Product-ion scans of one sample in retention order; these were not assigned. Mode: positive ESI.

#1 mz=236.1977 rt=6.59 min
[
236.1997 [100]
150.1014 [15]
218.1853 [11]
95.0873 [9]
115.8492 [8]
147.1207 [8]
225.1115 [8]
92.9711 [7]
161.1347 [7]
219.1476 [6]
150.1287 [5]
212.9820 [5]
219.1821 [5]
191.1840 [5]
]

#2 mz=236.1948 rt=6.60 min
[
150.1267 [100]
219.1878 [80]
149.1430 [70]
165.1362 [67]
175.9333 [65]
147.1163 [63]
84.9601 [52]
218.1940 [37]
105.0636 [31]
133.1017 [30]
]

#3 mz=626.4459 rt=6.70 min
[
623.0303 [100]
624.0337 [42]
541.0038 [10]
245.9374 [8]
622.0313 [7]
269.9369 [5]
247.9334 [4]
246.9198 [4]
456.9862 [4]
243.9434 [4]
455.9878 [4]
287.9495 [4]
290.9253 [4]
206.9724 [3]
478.9930 [3]
476.9985 [3]
332.9469 [3]
185.9460 [3]
559.0161 [3]
289.9430 [3]
394.9713 [3]
333.9434 [3]
351.9601 [3]
267.9407 [3]
352.9669 [3]
331.9568 [3]
541.9959 [3]
311.9492 [2]
]

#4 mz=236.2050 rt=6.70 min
[
236.2028 [100]
219.1763 [15]
133.1031 [14]
221.8663 [13]
200.1026 [12]
201.1740 [11]
121.1002 [11]
147.1261 [10]
127.1084 [10]
203.1808 [10]
222.1124 [8]
149.1337 [8]
193.1786 [7]
147.1026 [6]
176.1489 [6]
175.1492 [5]
]

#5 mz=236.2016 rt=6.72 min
[
236.2024 [100]
105.0680 [14]
133.1025 [9]
147.1044 [6]
123.1190 [6]
177.0492 [5]
179.1055 [5]
152.0860 [5]
149.9847 [4]
93.0676 [4]
119.0887 [4]
107.0858 [3]
163.0348 [3]
]

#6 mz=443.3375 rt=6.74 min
[
441.2415 [100]
192.1391 [81]
345.8412 [74]
359.2398 [71]
423.2910 [71]
238.1520 [69]
329.1792 [59]
431.8104 [59]
421.1386 [57]
82.9449 [55]
386.9694 [55]
367.2757 [50]
249.1765 [40]
339.1359 [40]
427.2979 [38]
]

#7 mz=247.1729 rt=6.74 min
[
124.0868 [100]
247.1700 [19]
212.1476 [18]
125.0834 [15]
221.1495 [13]
206.1358 [13]
148.0885 [9]
86.0000 [9]
165.1121 [7]
231.0284 [7]
]

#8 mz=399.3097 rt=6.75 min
[
399.3090 [100]
308.0161 [10]
133.0858 [9]
358.7746 [9]
397.2113 [8]
384.3336 [8]
214.0716 [7]
366.0057 [7]
240.0269 [7]
339.2172 [7]
379.3102 [7]
395.9602 [6]
155.1416 [6]
329.0383 [6]
185.1337 [6]
346.9905 [6]
307.9702 [6]
133.9744 [5]
320.1602 [5]
331.9490 [4]
]

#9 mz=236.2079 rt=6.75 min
[
150.1281 [100]
80.9500 [68]
138.1291 [66]
133.1063 [63]
176.0877 [56]
89.0546 [49]
145.1024 [47]
117.0740 [42]
190.1665 [42]
214.9715 [32]
]

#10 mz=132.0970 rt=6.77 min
[
86.0958 [100]
115.9379 [9]
87.0994 [7]
115.9638 [5]
126.9235 [5]
]

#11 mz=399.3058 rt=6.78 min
[
399.3114 [100]
133.9722 [11]
365.9924 [8]
117.0683 [8]
245.9329 [7]
142.9508 [7]
371.0564 [6]
115.9610 [6]
251.0898 [6]
204.9773 [6]
374.2272 [6]
128.9584 [5]
285.1202 [5]
292.8665 [5]
397.2447 [5]
205.1012 [5]
284.2666 [5]
340.1750 [5]
381.7180 [5]
397.1522 [5]
340.2224 [4]
199.0696 [4]
397.1961 [4]
]

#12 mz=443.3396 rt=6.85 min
[
443.3354 [100]
385.2362 [4]
195.1274 [3]
402.2131 [3]
193.1620 [3]
440.2951 [3]
441.2244 [3]
233.1740 [3]
427.2003 [3]
278.2483 [3]
375.1482 [3]
423.2492 [3]
426.3216 [3]
341.3076 [2]
362.7097 [2]
268.9804 [2]
389.7972 [2]
392.8214 [2]
401.0404 [2]
]

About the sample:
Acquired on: maXis
Study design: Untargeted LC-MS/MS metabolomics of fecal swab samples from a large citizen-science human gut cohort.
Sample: run type: blank
Study: AmericanGut3K dataset
Accession: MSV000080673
